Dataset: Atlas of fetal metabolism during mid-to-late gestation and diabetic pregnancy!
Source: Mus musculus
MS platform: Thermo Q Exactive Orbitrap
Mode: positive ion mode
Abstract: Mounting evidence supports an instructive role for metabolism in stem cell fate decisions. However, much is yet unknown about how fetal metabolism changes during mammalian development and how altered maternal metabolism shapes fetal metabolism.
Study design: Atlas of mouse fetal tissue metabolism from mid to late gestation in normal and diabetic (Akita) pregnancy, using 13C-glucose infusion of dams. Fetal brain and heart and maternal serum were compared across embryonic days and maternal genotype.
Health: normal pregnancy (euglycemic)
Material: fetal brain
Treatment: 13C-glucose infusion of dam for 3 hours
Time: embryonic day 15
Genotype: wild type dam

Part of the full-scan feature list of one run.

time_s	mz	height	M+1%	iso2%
574	621.5680	1.1e5	-	-
574	529.9861	6.5e4	-	-
574	546.9979	5.5e4	-	-
574	386.0462	5.2e4	-	-
574	152.0561	4.9e4	-	-
574	426.9906	4.7e4	-	-
574	195.0876	4.3e4	-	-
574	538.0824	3.4e4	-	-
574	605.9787	3.3e4	-	-
574	871.0595	2.5e4	-	-
574	596.3106	2.4e4	-	-
574	681.2106	2.3e4	-	-
574	912.0032	2.1e4	-	-
574	595.9356	2.0e4	-	-
574	567.9681	1.9e4	-	-
574	680.9242	1.9e4	-	-
574	367.0745	1.8e4	-	-
574	524.9674	1.2e4	-	-
574	141.0908	9.3e3	-	-
574	114.0551	9.2e3	-	-
574	384.2198	9.1e3	-	-
574	118.1204	9.0e3	-	-
577	525.0285	1.9e5	14	-
577	177.0504	1.9e5	-	-
577	139.0177	1.3e5	-	-
577	621.4431	1.2e5	-	-
577	178.0538	8.3e4	-	-
577	627.9472	6.0e4	25	-
577	179.0572	4.7e4	-	-
577	828.2553	4.2e4	-	-
577	180.0442	4.1e4	-	-
577	586.9750	3.2e4	-	-
577	596.0603	3.2e4	-	-
577	180.0604	2.5e4	-	-
577	512.0150	2.4e4	-	-
577	423.1819	2.4e4	-	-
577	274.0138	2.4e4	-	-
577	468.0044	1.6e4	-	-
577	513.0186	1.5e4	-	-
577	128.0706	1.3e4	-	-
577	199.0325	1.2e4	-	-
580	212.0117	1.7e5	8	-
580	319.1128	1.4e5	-	-
580	228.1954	6.1e4	15	-
580	284.0829	4.8e4	-	-
580	768.0311	4.8e4	-	-
580	207.0053	3.8e4	-	-
580	750.0682	3.2e4	-	-
580	472.1240	3.2e4	-	-
580	127.0390	3.1e4	-	-
580	145.0970	3.1e4	-	-
580	235.1170	3.0e4	-	-
580	790.0077	2.5e4	-	-
580	364.0994	2.5e4	-	-
580	596.1856	2.0e4	-	-
580	417.1604	2.0e4	-	-
580	827.7524	1.3e4	-	-
580	649.9299	1.2e4	-	-
580	308.0345	1.1e4	-	-
580	218.1383	1.1e4	-	-
584	283.0183	1.7e5	11	-
584	709.9335	1.5e5	-	-
584	212.1300	1.4e5	-	-
584	710.0768	1.4e5	7	-
584	212.0626	1.4e5	-	-
584	621.3176	1.3e5	-	-
584	710.3628	7.0e4	-	-
584	709.6470	4.8e4	39	-
584	262.1386	4.3e4	-	-
584	621.0669	4.3e4	-	-
584	710.5061	4.1e4	-	-
584	621.8185	3.9e4	-	-
584	462.1933	3.7e4	-	-
584	281.0729	3.4e4	-	-
584	551.9513	3.1e4	33	-
584	503.1027	2.9e4	-	-
584	521.0654	2.8e4	-	-
584	320.1082	2.6e4	-	-
584	484.2755	2.4e4	-	-
584	993.7044	1.6e4	-	-
584	547.9995	1.5e4	-	-
584	284.1962	1.4e4	-	-
584	202.1070	1.1e4	-	-
584	264.1589	8.2e3	-	-
584	286.2006	8.1e3	-	-
587	277.1024	1.1e5	-	-
587	290.1451	9.1e4	-	-
587	265.0555	6.8e4	-	-
587	386.2311	4.8e4	-	-
587	221.1489	4.4e4	-	-
587	744.0814	3.3e4	-	-
587	342.2012	2.7e4	-	-
587	175.0822	2.5e4	-	-
587	175.1697	2.4e4	-	-
587	710.7914	1.3e4	-	-
587	993.3033	1.2e4	-	-
587	118.0727	1.1e4	-	-
590	79.0217	1.3e5	-	-
590	276.1549	1.3e5	-	-
590	304.1608	9.7e4	-	-
590	70.1291	5.1e4	-	-
590	621.9446	2.6e4	-	-
590	176.1412	1.8e4	-	-
590	828.7561	1.6e4	-	-
590	360.1493	1.2e4	-	-
590	201.1121	1.1e4	-	-
590	217.0817	1.0e4	-	-
593	626.2138	1.5e5	-	-
593	212.0586	1.2e5	-	-
593	516.1846	1.2e5	22	-
593	488.1629	1.2e5	22	-
593	305.0788	9.0e4	-	-
593	305.0357	8.2e4	-	-
593	424.1551	8.1e4	-	-
593	612.1798	6.6e4	-	-
593	547.1634	5.5e4	-	-
593	812.0919	4.6e4	-	-
593	446.1159	4.6e4	-	-
593	827.9215	4.5e4	-	-
593	565.1266	3.6e4	-	-
593	587.1087	3.2e4	-	-
593	834.0668	2.6e4	-	-
593	384.0704	2.0e4	-	-
593	452.1500	1.9e4	-	-
593	363.1500	1.9e4	-	-
593	156.1017	1.3e4	-	-
593	378.1497	1.3e4	-	-
593	240.1704	1.2e4	-	-
593	84.0447	1.2e4	-	-
593	117.0660	1.1e4	-	-
596	336.1393	2.1e5	16	-
596	350.1548	1.6e5	14	-
596	287.0868	1.5e5	10	-
596	647.1431	1.4e5	27	-
596	212.1266	1.3e5	-	-
596	322.1235	9.1e4	-	-
596	621.1926	8.4e4	-	-
596	252.1436	6.2e4	-	-
596	158.0442	4.8e4	-	-
596	349.0611	4.3e4	-	-
596	447.0379	3.7e4	-	-
596	269.0762	2.8e4	-	-
596	70.2409	2.8e4	-	-
596	76.2736	2.4e4	-	-
596	241.0810	2.2e4	-	-
596	993.5034	2.1e4	-	-
596	451.1658	1.9e4	-	-
596	204.0268	1.7e4	-	-
596	645.1292	1.6e4	-	-
599	404.0244	2.0e5	-	-
599	192.0500	1.3e5	-	-
599	290.0976	1.2e5	10	-
599	187.0000	3.6e4	-	-
599	340.0797	3.6e4	-	-
599	394.1446	3.1e4	-	-
599	426.0063	2.2e4	-	-
599	175.0835	1.7e4	-	-
599	277.1985	8.9e3	-	-
599	189.1787	8.2e3	-	-
602	212.0145	1.3e5	-	-
602	709.7905	1.0e5	-	-
602	74.0970	5.4e4	-	-
602	554.1406	3.4e4	-	-
602	231.0366	1.7e4	-	-
606	238.0374	1.1e5	-	-
606	291.0817	7.8e4	-	-
606	213.0939	7.0e4	-	-
606	621.6937	6.9e4	-	-
606	828.0881	5.6e4	-	-
606	147.1126	5.4e4	-	-
606	828.4229	3.2e4	-	-
606	917.2474	2.9e4	-	-
606	313.0634	2.9e4	-	-
606	828.5890	2.3e4	-	-
606	171.0535	1.1e4	-	-
606	95.0607	9.1e3	-	-
609	309.1648	1.8e5	14	-
609	308.0813	1.7e5	23	-
609	250.0503	1.2e5	-	-
609	212.0105	1.1e5	-	-
609	669.0774	1.0e5	39	45
609	399.1436	5.9e4	-	-
609	382.1995	5.3e4	22	-
609	240.1417	5.1e4	-	-
609	212.1340	4.2e4	-	-
609	617.1556	4.1e4	-	-
609	824.2445	3.9e4	-	-
609	70.5706	2.6e4	-	-
609	484.1155	2.3e4	-	-
609	89.1078	1.6e4	-	-
609	284.0524	1.5e4	-	-
609	979.2102	1.5e4	-	-
609	749.0787	1.5e4	-	-
609	439.2098	1.3e4	-	-
609	691.1344	1.2e4	-	-
609	171.0880	1.2e4	-	-
609	252.0482	1.1e4	-	-
609	447.3456	1.0e4	-	-
609	180.1016	8.9e3	-	-
609	150.0581	7.9e3	-	-
609	112.0507	7.5e3	-	-
612	590.0878	6.5e4	-	-
612	277.1022	5.6e4	-	-
612	651.1115	5.2e4	30	32
612	537.0975	4.8e4	40	-
612	657.1221	4.2e4	37	-
612	146.1649	3.6e4	-	-
612	613.3250	3.5e4	-	-
612	355.0181	2.9e4	-	-
612	754.1758	2.2e4	-	-
612	171.1375	1.8e4	-	-
612	326.0561	1.2e4	-	-
612	140.0371	1.1e4	-	-
612	118.1003	1.0e4	-	-
612	308.1492	9.3e3	-	-
612	81.0452	8.6e3	-	-
612	171.1719	7.8e3	-	-
615	212.1767	1.3e5	-	-
615	746.0961	5.5e4	31	-
615	188.1153	4.3e4	-	-
615	556.1365	3.9e4	-	-
615	375.2226	3.7e4	-	-
615	203.1828	2.4e4	-	-
615	203.2270	1.6e4	-	-
615	218.1496	1.3e4	-	-
615	280.2627	7.9e3	-	-
619	273.1471	1.9e5	10	-
619	104.1035	1.0e5	-	-
619	733.1060	6.3e4	40	-
619	104.0930	5.4e4	-	-
619	301.1516	5.0e4	-	-
619	612.1257	4.5e4	-	-
619	104.1024	3.6e4	-	-
619	300.1911	3.1e4	-	-
619	204.1471	2.6e4	-	-
619	206.1518	2.2e4	-	-
619	104.1011	2.0e4	-	-
619	755.0924	1.3e4	-	-
619	114.0551	8.9e3	-	-
622	104.1355	1.9e5	6	-
622	711.1248	1.4e5	27	19
622	104.0800	1.3e5	7	-
622	104.1215	5.7e4	-	-
622	249.0711	4.5e4	-	-
622	245.0763	3.8e4	-	-
622	104.1130	3.7e4	-	-
622	270.0576	1.4e4	-	-
622	351.1387	1.2e4	-	-
622	134.0810	9.9e3	-	-
622	148.1137	9.2e3	-	-
622	93.0654	6.9e3	-	-
625	248.0758	8.3e4	-	-
625	137.9831	3.2e4	-	-
625	148.0965	1.9e4	-	-
625	397.1014	1.8e4	-	-
625	158.9122	1.6e4	-	-
625	529.9841	1.3e4	-	-
625	183.9649	1.3e4	-	-
625	260.0006	1.1e4	-	-
625	240.9148	1.0e4	-	-
625	340.0271	8.8e3	-	-
629	104.0790	1.6e5	5	-
629	104.1347	8.9e4	12	-
629	142.9383	8.9e4	-	-
629	104.1040	5.2e4	-	-
629	104.0923	3.3e4	-	-
629	104.0997	3.3e4	-	-
629	198.9430	2.2e4	-	-
629	262.8873	2.0e4	-	-
629	164.9202	2.0e4	-	-
629	244.0229	1.5e4	-	-
629	338.0295	1.5e4	-	-
629	262.8964	1.2e4	-	-
629	193.9879	9.9e3	-	-
632	104.1196	1.5e5	6	-
636	117.1023	3.7e4	-	-
636	104.0983	3.7e4	-	-
636	564.9972	2.0e4	-	-
636	487.9951	1.3e4	-	-
636	116.1065	9.6e3	-	-
636	277.0314	7.8e3	-	-
636	264.0531	7.5e3	-	-
636	151.0864	7.4e3	-	-
636	176.0552	7.3e3	-	-
636	204.0863	5.7e3	-	-
639	484.9745	8.0e4	14	-
639	466.0124	6.4e4	-	-
639	547.9706	5.9e4	30	17
639	506.9584	5.4e4	13	-
639	265.1111	4.7e4	-	-
639	523.9706	4.1e4	25	-
639	506.9426	2.4e4	-	-
639	243.1369	1.8e4	-	-
639	563.9483	1.1e4	-	-
639	569.9524	1.0e4	-	-
639	118.0522	9.9e3	-	-
639	626.9015	9.5e3	-	-
639	152.0560	9.4e3	-	-
639	507.0261	9.1e3	-	-
639	561.9676	8.7e3	-	-
639	655.1174	8.6e3	-	-
639	604.9198	7.7e3	-	-
643	210.0607	1.8e5	-	-
643	217.0225	1.7e5	-	-
643	216.0191	1.7e5	-	-
643	230.9898	8.4e4	-	-
643	212.0683	7.6e4	-	-
643	211.0640	7.0e4	-	-
643	218.0258	6.1e4	-	-
643	205.1293	5.5e4	-	-
643	297.0561	4.3e4	-	-
643	606.0829	3.9e4	47	-
643	257.1522	3.6e4	-	-
643	232.9966	3.0e4	-	-
643	231.9928	2.9e4	-	-
643	213.0707	2.6e4	-	-
643	212.1155	2.4e4	-	-
643	296.0971	2.3e4	-	-
643	219.0296	2.2e4	-	-
643	256.0295	2.0e4	-	-
643	193.0340	2.0e4	-	-
643	298.0594	1.9e4	-	-
643	528.9406	1.7e4	-	-
643	299.0625	1.6e4	-	-
643	224.0758	1.6e4	-	-
643	238.0011	1.4e4	-	-
643	608.0895	1.2e4	-	-
643	238.0916	1.2e4	-	-
643	278.0113	1.2e4	-	-
643	524.9544	1.1e4	-	-
643	274.0399	1.1e4	-	-
643	609.0925	1.0e4	-	-
643	147.0287	1.0e4	-	-
643	157.1221	8.4e3	-	-
643	131.1065	7.1e3	-	-
643	160.1078	7.0e3	-	-
643	150.0760	6.5e3	-	-
643	106.0501	6.5e3	-	-
643	201.1594	6.2e3	-	-
643	286.2006	5.7e3	-	-
643	236.1121	5.4e3	-	-
646	264.0708	4.3e4	-	-
646	236.9978	2.9e4	-	-
646	368.0401	2.4e4	-	-
646	286.0527	2.4e4	-	-
646	239.0043	1.1e4	-	-
646	385.0667	1.1e4	-	-
646	133.0606	8.9e3	-	-
646	233.9996	8.8e3	-	-
646	415.2101	5.9e3	-	-
650	332.0528	1.3e4	-	-
650	218.1496	1.2e4	-	-
650	201.1121	9.2e3	-	-
650	421.3207	5.1e3	-	-
653	406.1447	4.7e4	-	-
653	240.9245	1.1e4	-	-
656	341.0024	5.7e4	14	11
656	218.9838	1.9e4	-	-
656	322.9917	1.8e4	-	-
656	189.1231	1.2e4	-	-
656	168.1228	1.1e4	-	-
656	262.9065	9.8e3	-	-
656	160.1330	9.6e3	-	-
656	384.9662	7.9e3	-	-
656	200.1834	6.9e3	-	-
656	183.9745	5.9e3	-	-
660	298.1866	1.0e5	14	-
660	483.9907	5.4e4	-	-
660	103.0869	3.9e4	-	-
660	190.1567	2.1e4	-	-
660	340.0622	2.1e4	-	-
660	527.0329	1.5e4	-	-
660	192.1673	6.5e3	-	-
660	344.0126	6.3e3	-	-
663	134.1004	2.0e5	-	-
663	306.0924	1.6e5	10	-
663	306.0747	1.0e5	11	-
663	328.0742	9.2e4	-	-
663	372.0343	4.2e4	-	-
663	212.1740	4.2e4	-	-
663	328.0571	2.0e4	-	-
663	344.0482	1.6e4	-	-
663	189.1524	1.3e4	-	-
663	263.0866	1.3e4	-	-
663	505.9574	1.1e4	-	-
663	347.0226	8.0e3	-	-
663	146.1173	8.0e3	-	-
663	112.0507	7.0e3	-	-
663	253.1468	6.9e3	-	-
663	546.9864	6.3e3	-	-
663	144.1381	5.8e3	-	-
663	342.1692	5.4e3	-	-
666	464.0803	1.9e5	47	-
666	466.0868	6.2e4	41	-
666	175.1439	4.5e4	-	-
666	133.0560	3.7e4	-	-
666	250.0375	3.2e4	-	-
666	133.1125	1.9e4	-	-
666	213.1201	1.4e4	-	-
666	402.2255	1.2e4	-	-
